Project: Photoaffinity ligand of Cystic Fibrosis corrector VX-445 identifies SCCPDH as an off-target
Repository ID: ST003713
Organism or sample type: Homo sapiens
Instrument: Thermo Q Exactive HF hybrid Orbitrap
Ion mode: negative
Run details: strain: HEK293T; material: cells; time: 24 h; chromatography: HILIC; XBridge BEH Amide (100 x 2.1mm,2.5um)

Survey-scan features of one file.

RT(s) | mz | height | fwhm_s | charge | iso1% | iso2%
498 | 254.078 | 3.2e4 | 6 | - | - | -
498 | 188.981 | 3.2e4 | 19 | - | - | -
498 | 204.033 | 3.0e4 | 4 | - | - | -
498 | 118.050 | 8.8e4 | 3 | - | - | -
498 | 153.000 | 8.1e4 | 8 | - | - | -
498 | 235.003 | 6.1e4 | 11 | - | - | -
498 | 202.072 | 4.1e4 | 6 | - | - | -
498 | 390.029 | 3.4e4 | 2 | - | - | -
498 | 351.070 | 1.3e5 | 4 | - | - | -
498 | 261.003 | 3.8e4 | 11 | - | - | -
498 | 361.997 | 2.9e4 | 6 | - | - | -
498 | 390.871 | 2.6e4 | 9 | - | - | -
499 | 180.059 | 2.8e5 | 2 | 1 | 21 | -
499 | 96.970 | 2.4e5 | 2 | - | - | -
499 | 128.035 | 2.3e5 | 2 | - | - | -
499 | 87.009 | 1.0e5 | 3 | - | - | -
499 | 404.054 | 8.3e4 | 6 | - | - | -
499 | 168.981 | 4.6e4 | 5 | - | - | -
499 | 667.080 | 3.0e4 | 7 | - | - | -
499 | 344.032 | 2.8e4 | 4 | - | - | -
499 | 138.984 | 2.8e5 | 7 | - | - | -
499 | 112.985 | 2.6e5 | 6 | - | - | -
499 | 374.114 | 8.3e4 | 4 | - | - | -
499 | 99.009 | 3.0e4 | 4 | - | - | -
499 | 311.000 | 2.9e4 | 9 | - | - | -
499 | 101.024 | 2.8e4 | 8 | - | - | -
499 | 240.051 | 2.7e4 | 6 | - | - | -
499 | 328.990 | 2.5e4 | 7 | - | - | -
499 | 302.052 | 1.5e5 | 7 | - | - | -
499 | 167.997 | 1.1e5 | 4 | - | - | -
499 | 118.050 | 7.7e4 | 5 | - | - | -
499 | 278.981 | 7.5e4 | 6 | - | - | -
499 | 175.072 | 7.5e4 | 4 | - | - | -
499 | 125.024 | 6.4e4 | 4 | - | - | -
499 | 106.041 | 5.7e4 | 2 | - | - | -
499 | 349.013 | 4.8e4 | 11 | - | - | -
499 | 141.019 | 4.0e4 | 4 | - | - | -
499 | 201.001 | 3.0e4 | 7 | - | - | -
499 | 217.013 | 2.8e4 | 7 | - | - | -
499 | 360.997 | 2.7e4 | 4 | - | - | -
499 | 162.048 | 2.7e4 | 4 | - | - | -
499 | 174.956 | 1.2e5 | 32 | - | - | -
499 | 675.123 | 7.5e4 | 3 | - | - | -
499 | 247.094 | 4.8e4 | 3 | - | - | -
499 | 700.158 | 4.6e4 | 3 | 1 | 30 | -
499 | 273.979 | 4.5e4 | 4 | - | - | -
499 | 302.991 | 2.8e4 | 3 | - | - | -
499 | 114.933 | 2.7e4 | 6 | - | - | -
500 | 347.053 | 1.4e5 | 4 | - | - | -
500 | 87.009 | 1.2e5 | 3 | - | - | -
500 | 277.033 | 1.0e5 | 4 | - | - | -
500 | 102.056 | 7.5e4 | 4 | - | - | -
500 | 317.007 | 4.5e4 | 12 | - | - | -
500 | 424.032 | 4.3e4 | 3 | - | - | -
500 | 152.996 | 3.3e4 | 8 | - | - | -
500 | 277.973 | 3.0e4 | 6 | - | - | -
500 | 120.994 | 2.9e4 | 6 | - | - | -
500 | 191.019 | 2.0e5 | 11 | 1 | 10 | -
500 | 249.055 | 8.9e4 | 4 | - | - | -
500 | 117.928 | 4.5e4 | 7 | - | - | -
500 | 697.105 | 3.6e4 | 4 | - | - | -
500 | 367.004 | 3.3e4 | 15 | - | - | -
500 | 381.019 | 3.2e4 | 8 | - | - | -
500 | 172.121 | 2.9e4 | 1 | - | - | -
500 | 110.024 | 2.5e4 | 3 | - | - | -
500 | 418.183 | 1.3e5 | 4 | 1 | 27 | -
500 | 185.056 | 5.3e4 | 4 | - | - | -
500 | 110.985 | 4.7e4 | 4 | - | - | -
500 | 267.010 | 4.0e4 | 13 | - | - | -
500 | 405.017 | 2.8e4 | 6 | - | - | -
501 | 572.258 | 6.3e4 | 4 | - | - | -
501 | 367.105 | 6.0e4 | 4 | - | - | -
501 | 86.516 | 4.7e4 | 4 | - | - | -
501 | 652.212 | 3.8e4 | 4 | - | - | -
501 | 413.026 | 2.5e4 | 5 | - | - | -
501 | 135.029 | 1.3e5 | 7 | - | - | -
501 | 168.990 | 1.1e5 | 5 | - | - | -
501 | 114.055 | 9.7e4 | 3 | - | - | -
501 | 445.981 | 8.9e4 | 5 | - | - | -
501 | 308.099 | 6.6e4 | 4 | - | - | -
501 | 193.035 | 6.3e4 | 4 | - | - | -
501 | 291.049 | 4.6e4 | 4 | - | - | -
501 | 211.006 | 4.4e4 | 9 | - | - | -
501 | 166.974 | 4.0e4 | 5 | - | - | -
501 | 399.010 | 3.2e4 | 6 | - | - | -
501 | 334.998 | 2.9e4 | 7 | - | - | -
501 | 466.015 | 2.6e4 | 4 | - | - | -
501 | 518.070 | 8.2e4 | 5 | 1 | 15 | -
501 | 550.131 | 3.5e4 | 4 | - | - | -
501 | 145.061 | 2.9e4 | 4 | - | - | -
501 | 412.031 | 2.5e4 | 5 | - | - | -
501 | 275.089 | 2.2e5 | 3 | 1 | 13 | -
501 | 693.121 | 1.6e5 | 4 | - | - | -
501 | 90.010 | 6.8e4 | 182 | - | - | -
501 | 688.173 | 3.1e4 | 4 | - | - | -
501 | 232.932 | 3.0e4 | 17 | - | - | -
502 | 414.043 | 2.0e5 | 5 | 1 | 12 | -
502 | 576.076 | 3.9e4 | 3 | - | - | -
502 | 536.096 | 3.1e4 | 4 | - | - | -
502 | 293.082 | 1.2e5 | 4 | - | - | -
502 | 444.033 | 8.3e4 | 4 | - | - | -
502 | 229.083 | 8.2e4 | 4 | - | - | -
502 | 715.103 | 7.4e4 | 4 | 1 | 30 | -
502 | 94.995 | 5.5e4 | 12 | - | - | -
502 | 91.030 | 2.5e4 | 5 | - | - | -
502 | 202.997 | 6.2e4 | 7 | - | - | -
502 | 694.124 | 4.7e4 | 4 | - | - | -
502 | 201.135 | 4.4e4 | 6 | - | - | -
502 | 482.031 | 4.1e4 | 4 | - | - | -
502 | 146.938 | 3.9e4 | 42 | - | - | -
502 | 387.115 | 3.9e4 | 9 | - | - | -
502 | 216.099 | 3.0e4 | 3 | - | - | -
502 | 233.078 | 1.2e5 | 3 | 1 | 11 | -
502 | 242.052 | 4.5e4 | 8 | - | - | -
502 | 195.051 | 3.7e4 | 7 | - | - | -
503 | 220.988 | 3.8e4 | 16 | - | - | -
503 | 529.122 | 3.2e4 | 6 | - | - | -
503 | 630.114 | 3.1e4 | 4 | - | - | -
504 | 174.956 | 1.2e5 | 3 | - | - | -
504 | 692.076 | 2.5e4 | 4 | 1 | 26 | -
505 | 112.985 | 2.5e5 | 2 | 1 | 3 | -
505 | 96.970 | 1.3e5 | 5 | - | - | -
505 | 670.093 | 9.3e4 | 4 | - | - | -
505 | 88.040 | 8.7e4 | 3 | - | - | -
505 | 422.954 | 3.6e4 | 5 | - | - | -
506 | 647.066 | 5.8e4 | 4 | - | - | -
506 | 88.040 | 9.2e4 | 5 | - | - | -
507 | 236.023 | 1.1e5 | 6 | - | - | -
507 | 391.016 | 5.0e4 | 6 | - | - | -
508 | 506.095 | 3.0e4 | 6 | - | - | -
509 | 337.056 | 6.1e4 | 6 | 1 | 11 | -
510 | 174.956 | 1.1e5 | 17 | - | - | -
510 | 112.985 | 2.6e5 | 6 | - | - | -
510 | 78.959 | 2.0e5 | 4 | - | - | -
510 | 229.067 | 2.6e4 | 11 | 1 | 27 | -
511 | 189.051 | 2.8e5 | 3 | 1 | 7 | -
511 | 138.984 | 8.5e4 | 24 | - | - | -
512 | 134.865 | 3.2e4 | 9 | - | - | -
512 | 421.006 | 2.0e5 | 3 | 1 | 10 | -
512 | 132.867 | 7.9e4 | 37 | - | - | -
512 | 595.950 | 2.9e4 | 3 | - | - | -
512 | 378.013 | 3.4e4 | 7 | - | - | -
513 | 134.864 | 4.8e4 | 36 | - | - | -
513 | 791.905 | 2.5e4 | 8 | - | - | -
513 | 444.033 | 6.1e4 | 8 | - | - | -
513 | 693.927 | 2.9e4 | 4 | - | - | -
513 | 196.894 | 1.8e5 | 2 | - | - | -
513 | 106.041 | 6.5e4 | 1 | - | - | -
514 | 573.967 | 7.8e4 | 9 | - | - | -
514 | 280.036 | 7.4e4 | 9 | 1 | 8 | -
514 | 268.983 | 2.6e4 | 8 | - | - | -
515 | 671.945 | 4.5e4 | 7 | - | - | -
515 | 178.940 | 3.2e4 | 6 | - | - | -
515 | 769.923 | 3.1e4 | 6 | - | - | -
515 | 586.855 | 8.8e4 | 5 | - | - | -
515 | 475.990 | 8.8e4 | 9 | - | - | -
515 | 444.820 | 4.5e4 | 11 | - | - | -
515 | 804.793 | 3.3e4 | 6 | - | - | -
515 | 158.925 | 2.5e5 | 1 | - | - | -
515 | 196.894 | 2.3e5 | 3 | - | - | -
515 | 314.906 | 1.9e5 | 14 | - | - | -
516 | 488.878 | 1.9e5 | 6 | - | - | -
516 | 178.884 | 7.4e4 | 11 | - | - | -
516 | 706.815 | 5.1e4 | 7 | - | - | -
516 | 198.918 | 3.2e4 | 35 | - | - | -
516 | 197.895 | 3.0e4 | 10 | - | - | -
516 | 885.335 | 3.0e4 | 3 | - | - | -
516 | 158.925 | 2.8e5 | 3 | - | - | -
516 | 512.823 | 3.7e4 | 5 | - | - | -
516 | 684.833 | 3.1e4 | 4 | - | - | -
516 | 728.797 | 3.0e4 | 11 | - | - | -
517 | 261.073 | 2.2e5 | 7 | - | - | -
517 | 510.859 | 1.4e5 | 10 | - | - | -
517 | 608.838 | 8.0e4 | 8 | - | - | -
517 | 294.928 | 4.1e4 | 6 | - | - | -
517 | 80.963 | 3.8e4 | 7 | - | - | -
517 | 196.894 | 2.3e5 | 1 | - | - | -
517 | 164.956 | 5.9e4 | 36 | - | - | -
517 | 266.968 | 3.4e4 | 15 | - | - | -
518 | 259.023 | 5.8e4 | 6 | - | - | -
518 | 112.985 | 1.6e5 | 2 | - | - | -
518 | 630.820 | 4.3e4 | 11 | - | - | -
519 | 357.000 | 3.1e4 | 7 | - | - | -
519 | 216.928 | 1.1e5 | 37 | - | - | -
520 | 445.017 | 1.9e5 | 5 | 1 | 11 | -
520 | 542.994 | 4.9e4 | 4 | 1 | 19 | -
520 | 532.842 | 5.2e4 | 16 | - | - | -
522 | 91.030 | 2.8e4 | 3 | - | - | -
522 | 508.998 | 3.2e4 | 6 | - | - | -
522 | 112.985 | 2.0e5 | 5 | - | - | -
523 | 434.865 | 3.9e4 | 28 | - | - | -
524 | 411.022 | 2.8e5 | 6 | 1 | 8 | 6
524 | 152.002 | 3.1e4 | 6 | - | - | -
525 | 275.089 | 5.6e4 | 5 | 1 | 11 | -
525 | 112.985 | 2.0e5 | 4 | - | - | -
526 | 211.001 | 3.8e4 | 8 | - | - | -
527 | 194.946 | 2.5e5 | 3 | - | - | -
528 | 326.989 | 9.3e4 | 6 | - | - | -
528 | 112.985 | 2.0e5 | 3 | - | - | -
529 | 219.062 | 5.1e4 | 6 | - | - | -
